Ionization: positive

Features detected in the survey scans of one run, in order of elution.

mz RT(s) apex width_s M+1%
492.271 961 3.6e1 4 -
616.591 961 2.7e1 5 -
636.639 961 2.3e1 5 -
183.139 961 1.4e1 5 -
332.293 961 4.2e1 4 -
540.548 961 2.9e1 15 -
618.603 961 2.2e1 6 -
170.101 961 1.3e1 7 -
603.581 961 1.2e1 7 -
142.986 962 2.0e1 4 -
614.570 962 1.7e1 3 -
590.561 963 3.9e1 4 -
592.576 963 3.5e1 7 -
662.657 963 1.7e1 5 -
241.889 963 3.0e1 6 -
608.611 963 2.7e1 6 -
610.623 963 2.2e1 7 -
637.649 963 1.5e1 7 -
677.687 963 1.2e1 7 -
663.460 963 1.0e1 5 -
453.795 964 3.2e1 3 -
638.676 964 1.9e1 4 -
645.610 964 1.6e1 9 -
105.956 964 1.3e1 9 -
486.501 964 8.1e0 5 -
554.575 965 3.3e1 4 -
568.590 965 2.8e1 6 -
602.574 965 2.6e1 13 -
650.434 965 2.4e1 4 -
532.491 965 1.6e1 5 -
635.630 965 1.3e1 4 -
538.534 965 3.5e1 7 -
632.611 965 3.2e1 5 -
273.174 965 1.7e1 5 -
581.579 965 1.5e1 4 -
554.582 966 2.8e1 5 -
638.662 966 1.8e1 8 -
546.508 966 1.7e1 10 -
632.934 966 8.3e0 3 -
520.490 966 2.5e1 5 -
634.646 966 2.5e1 13 -
609.626 966 1.4e1 3 -
484.499 966 1.2e1 8 -
562.544 967 2.8e1 7 -
628.916 967 2.7e1 4 -
522.515 967 2.3e1 9 -
138.982 967 1.8e1 5 -
302.906 967 1.3e1 5 -
229.147 967 1.1e1 5 -
103.962 967 2.3e1 7 -
715.195 967 1.8e1 8 -
614.570 967 1.8e1 7 -
633.618 967 1.7e1 6 -
607.406 967 1.0e1 5 -
149.938 967 8.1e0 3 -
101.967 967 6.6e0 7 -
589.546 968 1.6e1 6 -
595.592 968 1.5e1 10 -
112.091 968 1.2e1 5 -
163.993 968 1.1e1 7 -
157.083 968 9.1e0 6 -
186.982 968 3.6e1 13 -
630.619 968 2.0e1 4 -
406.327 968 1.7e1 4 -
140.963 968 1.3e1 5 -
170.097 968 1.2e1 8 -
600.564 968 9.1e0 4 -
223.990 969 4.3e1 5 -
604.418 969 1.9e1 3 -
666.692 969 1.4e1 6 -
137.967 969 1.1e1 8 -
142.994 969 2.7e1 12 -
358.311 969 2.5e1 3 -
644.598 969 1.8e1 5 -
583.600 969 1.5e1 4 -
531.378 969 1.0e1 6 -
146.984 970 4.4e1 28 -
251.203 970 3.7e1 4 -
453.786 970 3.4e1 15 -
228.195 970 2.4e1 7 -
660.641 970 1.7e1 4 -
136.024 970 1.2e1 8 -
598.627 970 1.0e1 4 -
584.380 970 4.5e1 6 -
578.575 970 4.3e1 9 -
254.254 970 2.3e1 3 -
186.985 971 4.1e1 8 -
650.661 971 2.2e1 9 -
113.966 971 2.2e1 8 -
607.594 971 1.8e1 4 -
182.193 971 1.6e1 6 -
566.903 971 1.2e1 5 -
575.404 971 9.1e0 5 -
223.998 971 4.9e1 4 -
590.565 971 3.1e1 5 -
273.175 971 1.6e1 5 -
284.301 971 1.5e1 4 -
595.610 971 1.4e1 5 -
526.427 971 1.2e1 5 -
619.453 971 1.2e1 2 -
112.084 971 1.2e1 4 -
678.668 971 8.8e0 5 -
100.013 972 2.5e1 9 -
182.188 972 2.3e1 4 -
630.599 972 2.3e1 4 -
635.625 972 1.5e1 4 -
546.500 972 1.2e1 5 -
563.545 972 1.1e1 4 -
639.651 972 9.2e0 8 -
606.608 972 3.3e1 6 -
301.157 972 1.1e1 4 -
562.374 973 4.6e1 6 -
594.600 973 4.1e1 11 -
648.660 973 2.6e1 3 -
618.599 973 2.4e1 6 -
582.591 973 2.4e1 5 -
560.391 973 1.6e1 4 -
514.544 973 1.2e1 8 -
626.578 973 1.2e1 5 -
140.996 973 3.9e1 16 -
552.561 973 3.2e1 3 -
620.619 973 2.8e1 6 -
149.940 973 1.3e1 11 -
101.008 973 9.1e0 3 -
540.854 974 3.3e1 3 -
674.650 974 1.5e1 7 -
140.958 974 1.2e1 4 -
564.560 975 3.2e1 5 -
406.337 975 1.4e1 7 -
101.507 975 1.1e1 6 -
633.165 975 4.3e1 4 -
566.560 975 3.5e1 4 -
619.619 975 1.8e1 4 -
149.030 975 1.3e1 4 -
518.347 976 4.4e1 6 -
634.636 976 3.1e1 4 -
536.530 976 2.8e1 5 -
105.961 976 1.3e1 4 -
223.992 976 4.6e1 6 -
243.891 976 4.3e1 4 -
284.920 976 2.3e1 5 -
560.513 976 1.8e1 7 -
497.333 976 6.1e0 5 -
515.869 977 1.9e1 6 -
553.552 977 1.6e1 5 -
228.199 977 1.1e1 5 -
542.551 977 1.0e1 5 -
143.964 977 5.1e1 9 -
608.616 977 3.0e1 15 -
496.823 977 2.3e1 5 -
114.018 977 7.1e0 5 -
1008.734 977 7.1e0 4 -
564.552 978 3.0e1 6 -
618.589 978 2.6e1 8 -
969.674 978 2.6e1 3 -
113.016 978 2.2e1 16 -
715.203 978 1.5e1 5 -
623.632 978 1.5e1 6 -
217.102 978 1.3e1 3 -
591.579 978 1.2e1 5 -
588.545 978 2.6e1 6 -
646.622 978 2.1e1 6 -
563.534 978 1.3e1 10 -
157.084 978 1.1e1 9 -
146.982 979 5.0e1 11 -
592.591 979 3.3e1 3 -
496.330 979 3.2e1 6 -
554.566 979 2.6e1 11 -
636.635 979 2.3e1 5 -
662.668 979 1.7e1 6 -
472.490 979 7.1e0 6 -
925.657 979 3.9e1 4 -
606.598 979 3.7e1 14 -
273.177 979 2.3e1 6 -
149.027 979 1.3e1 9 -
136.022 979 1.1e1 7 -
393.297 979 7.1e0 5 -
243.886 980 3.4e1 4 -
579.574 980 2.0e1 3 -
474.824 980 1.3e1 5 -
580.589 980 3.7e1 8 -
524.526 980 2.8e1 3 -
677.680 980 7.1e0 5 -
574.546 981 2.4e1 7 -
520.490 981 1.4e1 8 -
564.544 981 2.7e1 6 -
536.522 981 2.5e1 6 -
223.995 981 2.4e1 6 -
678.684 981 2.0e1 6 -
549.547 981 1.4e1 4 -
685.635 981 8.1e0 4 -
566.572 982 4.1e1 8 -
552.548 982 3.4e1 5 -
610.629 982 2.6e1 6 -
562.541 982 2.3e1 12 -
113.969 982 1.7e1 7 -
102.090 982 1.7e1 4 -
660.647 982 1.6e1 12 -
359.241 982 6.1e0 6 -
578.570 982 3.4e1 3 -
